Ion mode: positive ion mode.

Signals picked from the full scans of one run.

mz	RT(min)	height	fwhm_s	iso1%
443.324	16.57	7.6e1	4	-
415.298	16.57	7.3e1	6	-
712.593	16.57	7.0e1	6	-
660.491	16.57	6.7e1	5	-
688.507	16.57	6.0e1	5	-
345.235	16.57	3.5e1	4	-
626.521	16.58	1.4e2	3	-
587.482	16.58	1.1e2	5	-
584.473	16.58	9.3e1	3	-
653.279	16.58	8.0e1	3	-
498.494	16.58	6.6e1	11	-
925.246	16.58	5.1e1	9	94
497.481	16.58	4.4e1	5	-
349.286	16.58	4.4e1	13	-
671.546	16.59	9.2e1	8	-
640.552	16.59	9.1e1	8	-
746.558	16.59	8.9e1	7	-
465.388	16.59	8.8e1	6	-
577.529	16.59	8.6e1	8	-
511.492	16.59	5.7e1	6	-
760.554	16.59	5.1e1	10	-
363.288	16.59	4.5e1	6	-
702.662	16.59	4.3e1	7	-
608.592	16.60	1.4e2	4	-
445.315	16.60	1.3e2	18	-
492.439	16.60	9.6e1	9	-
455.380	16.60	9.1e1	3	-
565.535	16.60	9.0e1	4	-
790.574	16.60	6.4e1	11	-
399.293	16.60	5.9e1	3	-
639.633	16.60	3.9e1	4	-
570.586	16.60	3.7e1	14	-
557.440	16.61	1.0e2	4	-
603.529	16.61	9.4e1	4	-
517.421	16.61	9.1e1	7	-
559.462	16.61	8.7e1	4	-
582.473	16.61	8.6e1	9	-
491.404	16.61	8.3e1	3	-
650.642	16.61	7.6e1	6	-
539.433	16.61	6.3e1	6	-
442.347	16.61	5.6e1	6	-
716.524	16.61	5.4e1	4	-
793.537	16.61	4.7e1	6	-
369.309	16.61	4.2e1	9	-
626.184	16.62	1.3e2	6	39
615.166	16.62	7.1e1	8	-
381.316	16.62	5.5e1	8	-
788.288	16.62	4.8e1	3	-
706.504	16.62	3.9e1	3	-
551.506	16.63	1.0e2	4	-
561.484	16.63	9.1e1	7	-
466.407	16.63	9.0e1	4	-
450.396	16.63	8.6e1	5	-
501.382	16.63	8.0e1	4	-
397.326	16.63	7.2e1	7	-
439.380	16.63	6.9e1	5	-
644.471	16.63	6.0e1	8	-
408.355	16.63	4.6e1	3	-
674.472	16.63	3.6e1	4	-
531.418	16.63	1.3e2	9	-
546.483	16.63	9.8e1	11	-
660.619	16.63	7.5e1	15	-
453.398	16.63	6.7e1	8	-
688.658	16.63	5.0e1	3	-
556.566	16.63	4.5e1	9	-
716.671	16.63	3.7e1	5	-
487.365	16.64	1.1e2	6	-
449.377	16.64	8.2e1	4	-
609.594	16.64	8.0e1	5	-
559.479	16.64	7.3e1	5	-
750.509	16.65	9.5e1	5	-
463.389	16.65	9.4e1	14	-
437.368	16.65	9.3e1	5	-
630.575	16.65	9.0e1	6	-
596.491	16.65	6.0e1	6	-
402.293	16.65	5.5e1	9	-
403.299	16.65	5.0e1	3	-
717.535	16.65	3.6e1	4	-
436.370	16.66	1.2e2	10	-
751.476	16.66	1.1e2	3	-
532.461	16.66	1.1e2	17	-
495.450	16.66	9.4e1	9	-
549.497	16.66	8.9e1	3	-
595.579	16.66	7.9e1	4	-
486.388	16.66	7.5e1	16	-
502.414	16.66	6.7e1	8	-
672.631	16.66	5.3e1	3	-
471.351	16.66	5.0e1	7	-
355.291	16.66	4.5e1	7	-
479.411	16.67	1.0e2	18	-
415.289	16.67	9.5e1	3	-
466.413	16.67	8.4e1	6	-
435.362	16.67	7.9e1	6	-
597.501	16.67	7.8e1	6	-
663.457	16.67	7.5e1	8	-
511.491	16.67	6.4e1	4	-
533.368	16.67	6.4e1	4	-
799.577	16.67	4.7e1	5	-
678.677	16.67	4.6e1	6	-
429.239	16.68	1.1e2	4	-
481.427	16.68	1.0e2	18	-
591.550	16.68	9.8e1	4	-
539.516	16.68	6.7e1	3	-
655.536	16.68	6.2e1	4	-
377.306	16.68	5.6e1	7	-
834.600	16.68	3.5e1	5	-
568.565	16.68	1.1e2	6	-
491.405	16.68	8.8e1	3	-
475.378	16.68	7.7e1	4	-
501.393	16.68	7.6e1	4	-
699.579	16.68	7.2e1	11	-
645.582	16.68	6.2e1	5	-
407.329	16.68	5.5e1	27	-
474.372	16.68	5.0e1	5	-
385.290	16.68	4.3e1	3	-
625.634	16.68	3.7e1	5	-
394.316	16.69	1.0e2	3	-
543.427	16.69	9.5e1	7	-
713.587	16.69	5.1e1	6	-
354.282	16.69	5.1e1	5	-
368.306	16.69	4.1e1	6	-
661.633	16.69	3.9e1	4	-
632.588	16.70	1.2e2	16	-
605.559	16.70	1.1e2	10	-
507.444	16.70	9.8e1	12	-
503.420	16.70	8.8e1	9	-
641.521	16.70	6.7e1	4	-
688.646	16.70	6.6e1	5	-
631.569	16.70	5.8e1	3	-
667.532	16.70	5.7e1	5	-
395.329	16.70	5.6e1	8	-
470.454	16.70	3.9e1	5	-
584.482	16.71	1.0e2	5	-
581.567	16.71	8.8e1	8	-
616.458	16.71	8.5e1	13	-
443.331	16.71	8.1e1	13	-
450.391	16.71	7.9e1	13	-
683.565	16.71	6.2e1	3	-
788.584	16.71	5.9e1	5	-
707.482	16.71	5.6e1	11	-
457.349	16.71	5.4e1	4	-
426.383	16.71	4.9e1	3	-
589.422	16.71	4.6e1	4	-
898.735	16.71	3.9e1	7	-
616.562	16.72	1.0e2	7	-
541.417	16.72	6.0e1	6	-
789.593	16.72	5.4e1	9	-
608.283	16.72	5.2e1	4	-
405.310	16.72	4.6e1	10	-
470.445	16.72	4.3e1	6	-
579.536	16.73	1.2e2	6	-
702.523	16.73	1.2e2	6	-
664.639	16.73	9.6e1	5	-
640.548	16.73	9.2e1	6	-
533.359	16.73	7.3e1	11	-
746.547	16.73	7.0e1	5	-
567.556	16.73	6.9e1	5	-
215.125	16.73	3.9e1	13	-
618.576	16.74	1.3e2	3	-
523.476	16.74	9.9e1	11	-
537.499	16.74	9.4e1	4	-
619.570	16.74	9.2e1	5	-
524.431	16.74	9.2e1	3	-
519.436	16.74	8.8e1	4	-
674.630	16.74	8.2e1	3	-
726.619	16.74	7.5e1	14	-
716.531	16.74	5.4e1	3	-
500.402	16.74	5.3e1	8	-
448.369	16.74	5.0e1	4	-
730.698	16.74	3.6e1	3	-
499.388	16.74	8.6e1	4	-
689.519	16.74	6.1e1	4	-
790.579	16.74	5.5e1	3	79
651.561	16.75	1.0e2	4	-
630.582	16.75	1.0e2	6	-
557.446	16.75	1.0e2	15	-
509.463	16.75	8.7e1	5	-
633.591	16.75	7.6e1	6	-
439.385	16.75	7.4e1	7	-
515.418	16.75	7.3e1	2	-
313.233	16.75	7.0e1	18	-
601.534	16.75	6.3e1	4	-
934.636	16.75	6.2e1	3	-
583.588	16.75	5.4e1	11	-
547.374	16.75	3.6e1	5	-
556.444	16.76	1.3e2	15	-
424.357	16.76	1.0e2	9	-
495.442	16.76	9.6e1	11	-
449.372	16.76	9.3e1	7	-
553.533	16.76	8.7e1	14	-
380.316	16.76	8.5e1	11	-
540.428	16.76	7.7e1	5	-
377.293	16.76	5.6e1	4	-
408.357	16.76	5.6e1	6	-
514.415	16.76	4.6e1	6	-
215.129	16.76	3.8e1	4	-
782.647	16.76	3.8e1	4	-
465.398	16.77	1.0e2	4	-
496.468	16.77	9.7e1	3	-
477.401	16.77	9.0e1	25	-
